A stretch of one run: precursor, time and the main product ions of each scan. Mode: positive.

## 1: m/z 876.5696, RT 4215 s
808.5822 | 5
749.5100 | 14
626.5196 | 20
625.5155 | 100
603.5351 | 21
313.2740 | 7
184.0737 | 5
146.9817 | 100
90.9771 | 5
86.0969 | 38

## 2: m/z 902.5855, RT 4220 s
834.5994 | 5
775.5234 | 15
652.5349 | 23
651.5318 | 100
630.5561 | 4
629.5501 | 20
493.2703 | 4
339.2892 | 6
146.9818 | 92
86.0969 | 31

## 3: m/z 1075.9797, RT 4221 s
651.5280 | 4
550.4889 | 11
549.4853 | 100
184.0732 | 21
146.9814 | 11
86.0969 | 8

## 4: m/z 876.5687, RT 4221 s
808.5833 | 7
749.5073 | 16
626.5192 | 19
625.5156 | 100
624.5067 | 5
603.5332 | 22
549.4819 | 13
313.2733 | 7
146.9817 | 94
86.0969 | 41

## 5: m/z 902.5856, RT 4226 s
834.6005 | 5
776.5289 | 3
775.5257 | 15
652.5351 | 22
651.5319 | 100
630.5526 | 5
629.5503 | 20
339.2887 | 6
146.9818 | 91
86.0970 | 33

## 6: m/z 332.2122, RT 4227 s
332.2123 | 100
271.2725 | 3
270.2697 | 33
269.2668 | 9
268.2632 | 4
98.9846 | 4

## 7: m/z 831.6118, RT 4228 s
649.5165 | 21
553.4599 | 33
530.3625 | 9
504.3449 | 7
302.1442 | 7
301.1410 | 100
184.0738 | 9
146.9818 | 28
86.0970 | 28
59.0499 | 6

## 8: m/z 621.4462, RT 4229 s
575.4437 | 5
554.4630 | 17
553.4594 | 100
369.0906 | 4
90.9816 | 3
90.9753 | 15
90.0901 | 4

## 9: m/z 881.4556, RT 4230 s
555.4617 | 8
554.4625 | 36
553.4594 | 100
350.9871 | 43
348.9896 | 11
290.2459 | 6
274.9774 | 8
272.9820 | 8
146.9823 | 8
86.0970 | 7

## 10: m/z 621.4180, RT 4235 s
621.4183 | 100
575.4451 | 1
554.4632 | 3
553.4591 | 25
313.0301 | 1
220.9345 | 1
90.9771 | 7
90.0919 | 1
59.0498 | 1
57.0706 | 1

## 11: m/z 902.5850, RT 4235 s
902.5861 | 5
834.5975 | 5
775.5260 | 14
652.5357 | 21
651.5319 | 100
630.5535 | 4
629.5496 | 20
339.2890 | 4
146.9818 | 83
86.0970 | 33

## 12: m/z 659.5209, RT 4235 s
553.4600 | 29
269.2667 | 6
268.2633 | 12
158.9644 | 6
129.0523 | 100
101.0602 | 10
90.9770 | 16
86.0968 | 3
59.0499 | 15

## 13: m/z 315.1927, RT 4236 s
300.8696 | 13
270.2690 | 4
269.2665 | 29
256.8787 | 18
255.2139 | 7
255.1573 | 6
254.2463 | 48
254.2100 | 94
215.0881 | 4
90.9771 | 100

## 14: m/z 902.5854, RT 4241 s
834.5993 | 5
776.5267 | 4
775.5247 | 15
652.5353 | 24
651.5317 | 100
630.5510 | 4
629.5497 | 21
339.2887 | 5
146.9817 | 85
86.0969 | 33

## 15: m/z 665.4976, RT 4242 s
603.3796 | 7
559.4891 | 9
558.4855 | 73
541.4765 | 7
540.4746 | 57
226.9514 | 4
148.0134 | 100
130.0029 | 23
90.9770 | 8
59.0499 | 5

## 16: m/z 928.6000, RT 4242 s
801.5377 | 13
678.5516 | 20
677.5472 | 100
655.5656 | 22
578.2967 | 5
577.7965 | 6
226.9517 | 7
146.9817 | 90
90.9771 | 8
86.0969 | 33

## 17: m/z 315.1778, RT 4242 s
315.1764 | 100
300.8688 | 2
269.2665 | 7
256.8787 | 2
255.2515 | 1
255.2147 | 2
255.1562 | 1
254.2462 | 12
254.2099 | 23
90.9771 | 23

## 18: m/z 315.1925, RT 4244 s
300.8692 | 9
270.2684 | 4
269.2666 | 30
256.8790 | 11
255.2132 | 6
255.1556 | 5
254.2462 | 47
254.2098 | 100
215.0897 | 5
90.9771 | 92

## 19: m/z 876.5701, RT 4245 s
876.5727 | 10
749.5092 | 13
626.5192 | 15
625.5156 | 83
624.5016 | 9
603.5347 | 22
226.9515 | 9
158.9643 | 7
146.9818 | 100
86.0970 | 42

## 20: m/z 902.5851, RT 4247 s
834.5962 | 5
776.5292 | 4
775.5233 | 15
652.5353 | 23
651.5317 | 100
630.5526 | 4
629.5505 | 17
339.2892 | 4
146.9818 | 86
86.0970 | 35

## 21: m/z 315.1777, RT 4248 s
315.1765 | 100
300.8692 | 1
269.2670 | 6
256.8791 | 2
255.2487 | 1
255.2154 | 1
255.1548 | 1
254.2462 | 12
254.2099 | 23
90.9772 | 20

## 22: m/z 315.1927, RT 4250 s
300.8688 | 7
269.2668 | 27
268.2617 | 4
256.8784 | 9
255.2148 | 6
255.1548 | 5
254.2462 | 50
254.2099 | 100
163.0053 | 4
90.9772 | 83

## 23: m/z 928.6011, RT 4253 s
801.5414 | 14
678.5519 | 19
677.5471 | 100
656.5667 | 4
655.5668 | 18
578.2923 | 4
577.7912 | 5
226.9514 | 5
146.9817 | 86
86.0970 | 32

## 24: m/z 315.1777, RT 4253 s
315.1765 | 100
270.2683 | 1
269.2668 | 7
256.8786 | 1
255.2150 | 2
255.1553 | 1
254.2462 | 12
254.2099 | 23
163.0055 | 1
90.9771 | 17

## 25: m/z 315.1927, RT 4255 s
269.2671 | 29
268.2620 | 4
256.8775 | 4
255.2142 | 7
255.1553 | 4
254.2463 | 49
254.2100 | 100
240.2306 | 4
163.0047 | 4
90.9772 | 64

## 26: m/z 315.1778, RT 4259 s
315.1765 | 100
270.2688 | 1
269.2670 | 6
256.8770 | 1
255.2150 | 2
255.1571 | 1
254.2464 | 11
254.2101 | 23
240.2310 | 1
90.9771 | 14

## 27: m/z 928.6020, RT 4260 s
802.5454 | 4
801.5418 | 13
678.5515 | 20
677.5473 | 100
655.5649 | 16
491.2541 | 4
367.3215 | 5
226.9514 | 4
146.9817 | 76
86.0969 | 29

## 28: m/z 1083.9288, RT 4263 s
761.5381 | 5
677.5472 | 6
554.4628 | 25
553.4594 | 100
552.4482 | 11
551.4445 | 8
226.9523 | 5
184.0735 | 13
146.9817 | 23
86.0969 | 14

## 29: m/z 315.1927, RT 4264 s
269.2668 | 32
268.2634 | 5
255.2497 | 4
255.2149 | 8
255.1564 | 6
254.2462 | 51
254.2099 | 100
163.0053 | 5
102.9480 | 4
90.9771 | 50

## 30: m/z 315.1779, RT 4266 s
315.1764 | 100
269.2668 | 6
255.2146 | 2
255.1568 | 1
254.2462 | 10
254.2099 | 20
240.2306 | 1
215.0878 | 1
163.0057 | 1
90.9772 | 10

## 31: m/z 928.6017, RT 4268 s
928.6099 | 5
801.5403 | 11
678.5511 | 21
677.5470 | 100
655.5671 | 14
491.2555 | 4
367.3189 | 5
226.9513 | 4
146.9816 | 68
86.0969 | 25

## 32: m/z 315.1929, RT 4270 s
270.2685 | 5
269.2671 | 26
255.2150 | 6
255.1552 | 5
254.2463 | 51
254.2098 | 100
240.2321 | 6
163.0052 | 7
102.9486 | 5
90.9772 | 42

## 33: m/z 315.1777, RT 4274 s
315.1765 | 100
269.2667 | 6
268.2657 | 1
255.2144 | 2
255.1564 | 1
254.2462 | 11
254.2099 | 22
144.9948 | 1
102.9482 | 1
90.9771 | 7

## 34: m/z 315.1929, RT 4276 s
269.2668 | 30
255.2144 | 7
255.1578 | 5
254.2462 | 47
254.2098 | 100
163.0056 | 7
144.9952 | 6
116.9635 | 4
102.9485 | 6
90.9771 | 30

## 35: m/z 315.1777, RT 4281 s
315.1763 | 100
270.2685 | 1
269.2667 | 6
255.2142 | 2
254.2462 | 10
254.2097 | 21
163.0061 | 1
144.9948 | 1
102.9486 | 1
90.9771 | 6

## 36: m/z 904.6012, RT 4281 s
777.5405 | 13
654.5503 | 12
653.5468 | 72
652.5336 | 18
632.5674 | 5
631.5641 | 27
226.9511 | 6
146.9818 | 100
90.9771 | 6
86.0970 | 34

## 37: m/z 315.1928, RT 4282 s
269.2668 | 32
255.2517 | 5
255.2135 | 6
255.1570 | 5
254.2461 | 47
254.2098 | 100
163.0054 | 8
144.9953 | 6
102.9486 | 7
90.9771 | 29

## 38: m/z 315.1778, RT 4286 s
315.1765 | 100
269.2668 | 7
255.2155 | 1
255.1568 | 1
254.2462 | 11
254.2098 | 23
163.0058 | 2
144.9954 | 2
102.9486 | 2
90.9772 | 5

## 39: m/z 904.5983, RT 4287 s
836.6095 | 7
777.5397 | 16
654.5494 | 13
653.5468 | 72
652.5347 | 10
632.5682 | 5
631.5648 | 25
226.9516 | 5
146.9817 | 100
86.0969 | 28

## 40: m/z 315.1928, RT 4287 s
269.2668 | 30
255.2144 | 8
255.1567 | 7
254.2463 | 49
254.2099 | 100
163.0057 | 9
144.9948 | 6
116.9642 | 6
102.9486 | 7
90.9771 | 21

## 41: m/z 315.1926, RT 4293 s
269.2666 | 27
255.2150 | 8
255.1570 | 6
254.2462 | 50
254.2098 | 100
240.2316 | 5
163.0056 | 9
144.9953 | 6
102.9485 | 7
90.9772 | 18

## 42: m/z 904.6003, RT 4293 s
836.6097 | 5
777.5382 | 13
654.5505 | 14
653.5468 | 76
652.5375 | 8
631.5656 | 23
226.9514 | 6
146.9817 | 100
90.9771 | 6
86.0969 | 34

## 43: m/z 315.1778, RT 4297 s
315.1762 | 100
269.2668 | 7
255.2144 | 2
255.1567 | 2
254.2460 | 12
254.2096 | 23
163.0054 | 3
144.9951 | 1
102.9484 | 2
90.9771 | 4

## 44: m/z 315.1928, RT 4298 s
269.2666 | 30
255.2144 | 7
255.1570 | 5
254.2482 | 46
254.2119 | 100
163.0059 | 9
144.9948 | 6
116.9638 | 5
102.9485 | 6
90.9771 | 18

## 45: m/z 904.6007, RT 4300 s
836.6165 | 6
777.5414 | 17
654.5507 | 15
653.5471 | 89
652.5348 | 9
631.5658 | 24
226.9515 | 5
146.9817 | 100
86.0969 | 36
67.0941 | 5

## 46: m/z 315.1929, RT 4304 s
269.2668 | 30
255.2153 | 8
255.1568 | 6
254.2461 | 50
254.2097 | 100
163.0060 | 8
144.9950 | 6
116.9641 | 6
102.9485 | 6
90.9771 | 16

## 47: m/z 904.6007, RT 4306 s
836.6116 | 6
777.5402 | 16
654.5508 | 16
653.5474 | 86
652.5348 | 6
631.5660 | 23
226.9510 | 6
146.9818 | 100
90.9771 | 5
86.0970 | 33

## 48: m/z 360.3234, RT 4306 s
360.3250 | 14
329.1932 | 100
314.2042 | 15
300.2535 | 37
285.9191 | 21
282.2424 | 18
185.0580 | 17
90.9772 | 44
80.9484 | 46
57.0707 | 15

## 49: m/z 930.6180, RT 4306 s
803.5573 | 13
680.5663 | 18
679.5623 | 81
678.5474 | 12
657.5814 | 22
226.9514 | 9
216.9227 | 7
146.9817 | 100
90.9773 | 8
86.0969 | 34

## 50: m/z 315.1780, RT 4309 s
315.1762 | 100
270.2682 | 1
269.2667 | 7
255.2140 | 2
255.1565 | 1
254.2459 | 13
254.2096 | 24
163.0053 | 2
102.9485 | 2
90.9771 | 3

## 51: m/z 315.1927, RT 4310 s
269.2668 | 32
255.2148 | 6
254.2481 | 53
254.2119 | 100
163.0058 | 10
144.9950 | 6
116.9642 | 5
102.9486 | 9
90.9771 | 14
67.0058 | 6

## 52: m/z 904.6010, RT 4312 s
777.5392 | 16
654.5498 | 15
653.5474 | 93
652.5335 | 9
632.5701 | 5
631.5651 | 26
226.9515 | 7
146.9818 | 100
90.9772 | 6
86.0970 | 34

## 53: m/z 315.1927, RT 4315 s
269.2665 | 32
255.2146 | 7
255.1559 | 7
254.2482 | 49
254.2120 | 100
163.0057 | 12
144.9947 | 6
116.9643 | 6
102.9486 | 8
90.9772 | 13

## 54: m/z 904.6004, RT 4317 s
836.6174 | 7
777.5413 | 15
654.5483 | 18
653.5474 | 98
652.5344 | 7
631.5664 | 27
226.9515 | 7
146.9817 | 100
90.9772 | 6
86.0970 | 33

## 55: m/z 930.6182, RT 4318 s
930.6064 | 7
803.5557 | 16
680.5660 | 23
679.5629 | 100
678.5525 | 8
657.5800 | 21
226.9509 | 8
146.9817 | 100
90.9769 | 10
86.0970 | 38

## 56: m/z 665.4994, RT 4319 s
559.4913 | 12
558.4855 | 81
541.4784 | 10
540.4749 | 61
226.9505 | 6
158.9642 | 6
148.0134 | 100
130.0029 | 20
90.9769 | 10
80.9484 | 6

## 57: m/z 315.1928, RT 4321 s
269.2666 | 28
255.2150 | 6
254.2481 | 47
254.2118 | 100
163.0058 | 9
144.9950 | 5
116.9641 | 6
102.9487 | 8
90.9772 | 11
62.9824 | 6

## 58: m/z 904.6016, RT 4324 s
836.6133 | 9
777.5389 | 15
654.5496 | 14
653.5471 | 88
652.5356 | 8
631.5646 | 27
226.9506 | 7
146.9818 | 100
90.9769 | 8
86.0969 | 34

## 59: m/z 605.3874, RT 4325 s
605.3877 | 100
557.6528 | 1
323.3180 | 1
226.9512 | 3
216.9227 | 10
206.8940 | 1
158.9640 | 3
90.9771 | 6
80.9484 | 6
57.0705 | 1

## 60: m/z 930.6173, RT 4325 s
862.6252 | 5
803.5580 | 12
680.5679 | 22
679.5627 | 97
678.5497 | 6
657.5804 | 22
226.9509 | 8
146.9817 | 100
90.9773 | 8
86.0969 | 35

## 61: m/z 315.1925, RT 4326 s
270.2705 | 4
269.2667 | 33
255.2143 | 6
255.1575 | 6
254.2479 | 51
254.2117 | 100
163.0058 | 9
116.9640 | 5
102.9484 | 7
90.9771 | 8

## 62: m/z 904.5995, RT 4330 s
777.5397 | 14
654.5492 | 16
653.5468 | 87
631.5646 | 27
226.9515 | 12
216.9228 | 8
158.9642 | 9
146.9817 | 100
90.9772 | 9
86.0969 | 35

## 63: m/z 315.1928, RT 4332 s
269.2669 | 32
255.2155 | 6
254.2482 | 51
254.2120 | 100
163.0056 | 10
144.9950 | 6
116.9641 | 5
102.9485 | 8
90.9772 | 10
62.9826 | 5

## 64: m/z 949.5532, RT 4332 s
949.5529 | 100
766.5453 | 10
765.5417 | 12
692.5078 | 2
691.5046 | 4
687.4839 | 4
619.3016 | 3
226.9516 | 4
146.9819 | 3
90.9772 | 4

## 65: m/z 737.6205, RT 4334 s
737.6182 | 100
596.4740 | 15
226.9512 | 29
216.9230 | 15
164.0087 | 17
158.9647 | 18
146.9821 | 7
120.9664 | 16
90.9772 | 55
80.9488 | 11

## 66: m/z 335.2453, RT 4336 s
324.9002 | 8
320.9037 | 8
303.1413 | 36
274.1933 | 100
238.2166 | 63
219.8755 | 12
132.9586 | 7
90.9773 | 17
80.9485 | 21
62.9824 | 13

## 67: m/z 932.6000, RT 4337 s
750.5508 | 23
749.5471 | 100
681.5744 | 4
680.5662 | 7
226.9512 | 4
146.9818 | 12
90.9771 | 4
86.0969 | 5

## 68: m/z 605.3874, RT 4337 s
605.3875 | 100
576.1110 | 1
237.2855 | 1
226.9512 | 3
216.9227 | 11
206.8938 | 1
158.9642 | 6
128.9535 | 1
90.9771 | 8
80.9484 | 7

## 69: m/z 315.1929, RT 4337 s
270.2403 | 5
269.2669 | 36
255.2144 | 7
255.1560 | 6
254.2458 | 53
254.2094 | 100
163.0058 | 8
144.9953 | 6
102.9486 | 7
90.9772 | 8

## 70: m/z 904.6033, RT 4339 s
777.5401 | 17
654.5513 | 16
653.5469 | 88
652.5352 | 9
631.5643 | 24
226.9507 | 12
158.9645 | 8
146.9817 | 100
90.9769 | 15
86.0969 | 35

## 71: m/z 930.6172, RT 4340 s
803.5540 | 14
680.5667 | 21
679.5626 | 100
657.5806 | 17
226.9515 | 11
216.9229 | 6
158.9637 | 8
146.9818 | 90
90.9771 | 11
86.0970 | 32

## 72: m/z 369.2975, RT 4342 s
369.2981 | 100
344.8637 | 6
326.8525 | 5
308.8428 | 5
183.0634 | 4
164.9205 | 5
101.0600 | 4
90.9771 | 14
80.9485 | 5
59.0499 | 4

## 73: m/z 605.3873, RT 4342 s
605.3870 | 100
264.8542 | 1
226.9516 | 2
216.9225 | 10
206.8941 | 3
158.9640 | 4
90.9772 | 7
80.9483 | 7
61.0259 | 1
57.0706 | 1

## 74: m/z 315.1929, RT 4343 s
270.2430 | 6
269.2667 | 34
255.2153 | 8
254.2481 | 51
254.2118 | 100
163.0060 | 10
144.9952 | 6
116.9641 | 6
102.9487 | 8
90.9771 | 10

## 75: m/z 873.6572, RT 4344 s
873.6552 | 12
567.4018 | 7
552.4460 | 17
551.4437 | 100
314.1850 | 28
226.9518 | 10
158.9642 | 7
146.9819 | 15
90.9770 | 10
86.0970 | 7

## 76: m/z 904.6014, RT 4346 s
777.5348 | 15
654.5500 | 14
653.5474 | 86
652.5316 | 12
631.5658 | 26
226.9522 | 17
158.9639 | 10
146.9818 | 100
90.9771 | 22
86.0970 | 33

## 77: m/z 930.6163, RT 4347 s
803.5554 | 16
680.5647 | 21
679.5627 | 100
657.5826 | 23
367.3204 | 6
226.9512 | 11
158.9641 | 7
146.9817 | 98
90.9771 | 13
86.0971 | 32

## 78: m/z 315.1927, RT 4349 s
269.2668 | 31
268.2639 | 6
255.2147 | 8
254.2483 | 50
254.2119 | 100
163.0058 | 11
144.9952 | 7
116.9645 | 6
102.9486 | 7
90.9772 | 6

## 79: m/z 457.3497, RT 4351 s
457.3498 | 100
294.9550 | 5
275.9381 | 4
268.9044 | 2
250.8937 | 2
220.8836 | 2
129.0520 | 14
107.9671 | 3
90.9771 | 7
59.0499 | 3

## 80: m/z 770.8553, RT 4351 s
496.7705 | 25
482.7538 | 28
468.7363 | 11
226.9513 | 100
216.9224 | 22
184.0732 | 70
158.9639 | 31
90.9770 | 28
86.0968 | 7
80.9484 | 10

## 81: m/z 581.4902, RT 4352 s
581.4904 | 100
495.5709 | 2
459.2324 | 2
294.9579 | 3
240.9683 | 4
226.9515 | 12
216.9225 | 3
158.9648 | 15
90.9772 | 31
80.9483 | 11

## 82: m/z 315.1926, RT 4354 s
270.2428 | 6
269.2668 | 34
255.2157 | 7
254.2481 | 52
254.2119 | 100
163.0056 | 12
144.9950 | 7
116.9643 | 6
102.9484 | 9
90.9771 | 9

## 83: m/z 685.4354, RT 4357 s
685.4354 | 100
226.9515 | 25
218.9199 | 16
216.9227 | 25
158.9642 | 14
120.9664 | 2
90.9769 | 23
82.9453 | 6
80.9483 | 10
62.9823 | 2

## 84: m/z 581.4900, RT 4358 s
581.4909 | 100
294.9564 | 7
240.9686 | 5
236.7932 | 5
226.9518 | 15
216.9230 | 5
158.9644 | 23
90.9771 | 52
82.9453 | 5
80.9484 | 23

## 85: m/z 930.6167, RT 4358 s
803.5554 | 14
680.5681 | 24
679.5629 | 93
657.5789 | 23
226.9514 | 18
216.9231 | 10
158.9635 | 13
146.9817 | 100
90.9771 | 17
86.0970 | 36

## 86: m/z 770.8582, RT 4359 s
496.7707 | 26
482.7552 | 31
468.7381 | 14
226.9516 | 100
216.9225 | 20
184.0734 | 65
158.9639 | 27
90.9771 | 32
86.0971 | 6
80.9484 | 9

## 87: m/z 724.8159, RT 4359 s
482.7534 | 37
468.7375 | 44
454.7204 | 20
226.9520 | 58
218.9196 | 18
216.9224 | 36
158.9643 | 34
90.9771 | 100
82.9455 | 11
80.9485 | 36

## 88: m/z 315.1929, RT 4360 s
270.2425 | 7
269.2667 | 33
255.2149 | 6
255.1573 | 5
254.2479 | 51
254.2117 | 100
163.0057 | 10
144.9949 | 7
102.9486 | 8
90.9773 | 8

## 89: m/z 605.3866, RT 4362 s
605.3872 | 100
534.1546 | 1
226.9513 | 5
216.9225 | 11
206.8936 | 3
178.9303 | 1
158.9637 | 4
101.8614 | 1
90.9770 | 10
80.9484 | 7

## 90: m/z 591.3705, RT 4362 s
591.3716 | 100
545.3629 | 4
226.9510 | 6
216.9225 | 5
158.9635 | 7
90.9771 | 17
86.0970 | 1
82.9453 | 1
80.9480 | 6
76.0816 | 1

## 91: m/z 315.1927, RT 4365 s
270.2423 | 6
269.2668 | 35
255.2140 | 7
254.2479 | 52
254.2117 | 100
163.0058 | 8
144.9948 | 6
102.9487 | 8
90.9771 | 8
62.9824 | 6

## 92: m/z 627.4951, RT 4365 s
511.3784 | 16
301.1418 | 23
243.1360 | 31
226.9516 | 100
218.9200 | 63
216.9228 | 26
158.9640 | 69
90.9771 | 95
82.9455 | 29
80.9484 | 34

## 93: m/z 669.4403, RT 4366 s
669.4375 | 100
463.2735 | 11
341.3061 | 2
226.9518 | 7
218.9203 | 2
216.9229 | 2
158.9641 | 8
120.9663 | 3
90.9771 | 13
80.9482 | 3

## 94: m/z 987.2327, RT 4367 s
987.2296 | 100
786.5045 | 2
687.4780 | 2
610.7534 | 2
226.9510 | 14
216.9233 | 6
158.9644 | 10
146.9821 | 7
90.9770 | 15
80.9482 | 2

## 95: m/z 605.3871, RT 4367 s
605.3865 | 100
226.9514 | 4
216.9226 | 11
206.8942 | 4
158.9639 | 4
90.9771 | 7
82.9452 | 1
80.9484 | 7
67.0088 | 1
67.0049 | 2

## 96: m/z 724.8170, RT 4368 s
590.7263 | 13
482.7536 | 44
468.7379 | 71
454.7209 | 40
226.9506 | 62
218.9200 | 28
216.9228 | 50
158.9642 | 58
90.9770 | 100
80.9483 | 36

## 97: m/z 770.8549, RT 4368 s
572.8220 | 8
496.7712 | 25
482.7547 | 36
468.7379 | 15
226.9513 | 100
216.9228 | 23
184.0732 | 67
158.9639 | 28
90.9770 | 34
80.9483 | 12

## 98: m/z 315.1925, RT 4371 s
270.2427 | 6
269.2665 | 35
255.2156 | 10
255.1565 | 6
254.2480 | 52
254.2117 | 100
163.0054 | 11
144.9950 | 8
102.9484 | 8
66.9316 | 7

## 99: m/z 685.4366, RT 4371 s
685.4348 | 100
226.9512 | 23
218.9197 | 14
216.9226 | 21
208.8919 | 2
158.9641 | 11
90.9771 | 18
82.9454 | 4
80.9484 | 10
59.0499 | 2

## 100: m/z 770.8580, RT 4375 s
572.8199 | 9
496.7682 | 34
482.7544 | 58
468.7396 | 20
226.9514 | 100
216.9223 | 23
184.0732 | 73
158.9641 | 28
90.9769 | 35
80.9483 | 11

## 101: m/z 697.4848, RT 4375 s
697.4775 | 100
649.4164 | 33
623.4366 | 26
470.4731 | 12
226.9510 | 42
216.9237 | 32
158.9643 | 32
90.9772 | 59
82.9454 | 8
80.9484 | 23

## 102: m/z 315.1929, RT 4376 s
269.2668 | 35
255.2143 | 8
255.1567 | 7
254.2481 | 51
254.2119 | 100
163.0058 | 9
144.9949 | 7
116.9644 | 6
102.9484 | 8
90.9772 | 6

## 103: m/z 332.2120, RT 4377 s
332.2122 | 100
271.2723 | 3
270.2697 | 33
269.2667 | 9
268.2632 | 4
98.9845 | 4

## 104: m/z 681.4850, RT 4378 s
681.4847 | 100
331.8944 | 1
238.2168 | 1
226.9512 | 2
216.9237 | 2
192.9446 | 1
158.9642 | 4
130.9038 | 1
90.9772 | 6
53.9639 | 1

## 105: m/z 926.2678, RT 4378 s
926.2684 | 100
749.5512 | 4
226.9512 | 28
218.9201 | 4
216.9230 | 14
158.9649 | 14
146.9827 | 10
90.9771 | 24
86.0970 | 4
80.9485 | 11

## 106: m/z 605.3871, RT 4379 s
605.3875 | 100
236.9913 | 1
226.9512 | 4
216.9225 | 11
206.8936 | 3
206.1385 | 1
158.9642 | 3
90.9771 | 7
82.9455 | 1
80.9484 | 7

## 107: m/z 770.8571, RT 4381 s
572.8219 | 9
496.7702 | 34
482.7540 | 46
468.7373 | 20
226.9516 | 100
216.9227 | 19
184.0733 | 57
158.9641 | 25
90.9771 | 30
80.9485 | 11

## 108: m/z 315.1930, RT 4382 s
270.2432 | 7
269.2669 | 30
255.2148 | 8
255.1575 | 6
254.2483 | 51
254.2120 | 100
163.0056 | 9
144.9951 | 6
116.9642 | 5
102.9486 | 7

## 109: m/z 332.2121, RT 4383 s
332.2122 | 100
322.9018 | 2
271.2727 | 3
270.2697 | 32
269.2668 | 10
268.2636 | 4
98.9846 | 3

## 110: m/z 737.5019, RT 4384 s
737.5026 | 100
595.4761 | 2
226.9516 | 11
216.9242 | 7
164.0089 | 6
158.9638 | 8
146.9815 | 2
120.9667 | 6
90.9772 | 19
80.9485 | 5

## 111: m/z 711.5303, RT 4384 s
571.4702 | 21
548.4777 | 27
547.4710 | 22
226.9517 | 46
216.9224 | 22
164.0082 | 100
158.9638 | 44
120.9663 | 94
90.9770 | 65
80.9483 | 24

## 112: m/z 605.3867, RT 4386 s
605.3868 | 100
509.8152 | 1
327.9128 | 1
237.9847 | 1
226.9507 | 3
216.9226 | 13
206.8939 | 3
158.9639 | 4
90.9771 | 8
80.9484 | 6

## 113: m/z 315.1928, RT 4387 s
270.2433 | 7
269.2666 | 33
255.2148 | 6
254.2481 | 50
254.2119 | 100
163.0054 | 9
144.9953 | 6
102.9483 | 6
90.9772 | 6
67.0974 | 6

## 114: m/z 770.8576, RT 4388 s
572.8220 | 8
496.7707 | 26
482.7542 | 34
468.7379 | 14
226.9515 | 100
216.9231 | 20
184.0733 | 45
158.9638 | 27
90.9770 | 34
80.9482 | 12

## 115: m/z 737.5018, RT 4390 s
737.4976 | 100
596.4712 | 2
595.4713 | 4
226.9514 | 9
216.9230 | 7
164.0079 | 7
158.9640 | 8
120.9664 | 6
90.9772 | 17
80.9484 | 5

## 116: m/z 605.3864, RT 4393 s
605.3869 | 100
545.3468 | 1
226.9509 | 3
216.9228 | 10
212.7835 | 1
206.8950 | 1
158.9639 | 4
90.9771 | 7
82.9453 | 1
80.9483 | 7

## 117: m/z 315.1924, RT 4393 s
270.2423 | 6
269.2667 | 33
255.2142 | 8
255.1573 | 5
254.2478 | 52
254.2116 | 100
163.0056 | 9
116.9642 | 6
102.9484 | 8
90.9770 | 6

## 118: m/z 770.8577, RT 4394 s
516.7610 | 7
496.7689 | 32
482.7543 | 41
468.7360 | 13
226.9514 | 100
216.9227 | 19
184.0733 | 46
158.9640 | 30
90.9771 | 30
80.9485 | 9

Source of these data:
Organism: Bathymodiolus gladius
Mass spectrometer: Q Exactive
Preparation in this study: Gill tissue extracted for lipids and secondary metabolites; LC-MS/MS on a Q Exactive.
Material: gill tissue
Title: Bathymodiolus comp
Keywords: metabolomics
Accession: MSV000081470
